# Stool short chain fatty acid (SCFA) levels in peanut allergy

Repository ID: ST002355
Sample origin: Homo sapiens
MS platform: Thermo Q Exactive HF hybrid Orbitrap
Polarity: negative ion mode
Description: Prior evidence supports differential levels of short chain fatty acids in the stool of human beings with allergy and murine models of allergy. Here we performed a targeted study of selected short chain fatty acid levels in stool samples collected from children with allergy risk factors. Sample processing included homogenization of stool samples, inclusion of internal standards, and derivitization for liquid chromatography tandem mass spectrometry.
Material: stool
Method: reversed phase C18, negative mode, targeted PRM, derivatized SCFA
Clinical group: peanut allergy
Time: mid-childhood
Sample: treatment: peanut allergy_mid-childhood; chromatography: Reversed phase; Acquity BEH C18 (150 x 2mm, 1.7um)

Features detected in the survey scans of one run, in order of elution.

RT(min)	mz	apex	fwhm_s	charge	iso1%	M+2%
6.83	279.1105	8.7e3	3	-	-	-
6.83	233.0681	7.1e3	2	-	-	-
6.83	319.0028	6.7e3	23	-	-	-
6.83	304.9873	5.8e3	5	-	-	-
6.83	298.8879	5.5e3	9	-	-	-
6.84	163.0395	5.3e3	4	-	-	-
6.84	166.9262	1.4e4	31	-	-	-
6.84	175.0183	8.1e3	36	-	-	-
6.84	381.0200	7.4e3	25	-	-	-
6.84	224.8037	5.4e3	1	-	-	-
6.84	235.9926	9.5e3	1	-	-	-
6.84	207.8779	9.0e3	3	-	-	-
6.84	257.9194	7.5e3	50	-	-	-
6.85	176.8169	2.6e4	11	-	-	-
6.85	180.8124	7.2e3	4	-	-	-
6.85	211.0036	6.1e3	2	-	-	-
6.85	236.9123	5.4e3	2	-	-	-
6.85	334.9981	1.2e4	1	-	-	-
6.85	367.0042	8.5e3	34	-	-	-
6.85	281.0060	7.6e3	25	-	-	-
6.85	359.8719	6.5e3	5	-	-	-
6.85	164.8970	5.9e3	6	-	-	-
6.86	235.9904	1.9e4	5	-	-	-
6.86	260.0048	1.0e4	4	-	-	-
6.87	321.0322	2.1e4	5	-	-	-
6.87	164.9282	1.5e4	2	-	-	-
6.87	181.0089	1.1e4	27	-	-	-
6.88	264.9349	1.8e4	11	-	-	-
6.88	289.1208	1.7e4	3	-	-	-
6.88	415.9863	1.5e4	4	-	-	-
6.88	271.0216	1.4e4	3	-	-	-
6.88	216.9372	1.2e4	28	-	-	-
6.88	251.1491	1.2e4	3	-	-	-
6.88	383.0174	8.5e3	2	-	-	-
6.88	158.0816	7.4e3	2	-	-	-
6.88	317.0072	1.7e4	13	-	-	-
6.88	196.8851	1.5e4	14	-	-	-
6.88	349.9955	1.3e4	3	-	-	-
6.89	484.1241	2.4e4	4	-	-	-
6.89	252.0754	2.1e4	4	-	-	-
6.89	277.0973	2.0e4	5	-	-	-
6.89	254.9901	1.8e4	6	-	-	-
6.89	238.9949	1.6e4	4	-	-	-
6.89	388.0121	1.4e4	3	-	-	-
6.89	443.8664	1.4e4	11	-	-	-
6.89	283.0217	1.2e4	3	-	-	-
6.89	153.0522	2.5e4	4	-	-	-
6.89	258.1038	2.3e4	5	-	-	-
6.89	295.0287	1.9e4	5	-	-	-
6.89	461.1780	1.7e4	3	-	-	-
6.89	253.0109	1.6e4	5	-	-	-
6.89	169.0916	1.6e4	5	-	-	-
6.89	331.0230	1.6e4	3	-	-	-
6.89	368.8904	1.4e4	9	-	-	-
6.89	306.9975	1.3e4	5	-	-	-
6.89	234.9342	1.2e4	3	-	-	-
6.89	207.9847	1.1e4	3	-	-	-
6.90	182.9212	2.4e4	2	-	-	-
6.90	235.8619	2.2e4	31	-	-	-
6.90	171.0658	1.4e4	3	-	-	-
6.90	188.1007	1.4e4	12	-	-	-
6.90	293.0310	1.4e4	5	-	-	-
6.90	251.0078	1.3e4	1	-	-	-
6.90	176.9517	1.3e4	7	-	-	-
6.90	173.0814	1.2e4	20	-	-	-
6.90	174.9968	1.0e4	4	-	-	-
6.90	312.9964	2.7e4	6	-	-	-
6.90	301.1209	2.4e4	4	-	-	-
6.90	250.9953	2.2e4	5	-	-	-
6.90	180.8129	1.4e4	4	-	-	-
6.90	189.9209	1.4e4	68	-	-	-
6.91	196.9469	1.6e4	11	-	-	-
6.91	173.0226	1.5e4	19	-	-	-
6.91	356.0321	1.4e4	5	-	-	-
6.91	250.8879	1.3e4	25	-	-	-
6.91	234.9120	2.0e4	7	-	-	-
6.91	362.8762	1.9e4	5	-	-	-
6.91	228.9087	1.9e4	7	-	-	-
6.91	201.9322	1.6e4	3	-	-	-
6.92	269.0060	2.1e4	10	-	-	-
6.92	197.1091	1.7e4	3	-	-	-
6.92	162.8385	1.7e4	69	-	-	-
6.93	206.9886	1.7e4	7	-	-	-
6.93	159.9813	1.6e4	8	-	-	-
6.93	304.9153	1.6e4	4	-	-	-
6.93	154.0139	1.2e4	5	-	-	-
6.93	184.8954	9.5e3	2	-	-	-
6.93	152.0459	9.5e3	4	-	-	-
6.93	211.0918	2.4e4	5	-	-	-
6.93	257.0257	1.9e4	4	-	-	-
6.93	325.8629	1.7e4	18	-	-	-
6.93	154.8978	1.1e4	11	-	-	-
6.93	477.0972	1.9e4	2	-	-	-
6.93	310.9870	1.4e4	2	-	-	-
6.94	352.9960	2.4e4	3	-	-	-
6.94	165.0188	1.9e4	25	-	-	-
6.94	420.9839	1.5e4	4	-	-	-
6.94	165.0664	1.3e4	3	-	-	-
6.94	326.0093	1.3e4	3	-	-	-
6.94	275.9065	1.1e4	3	-	-	-
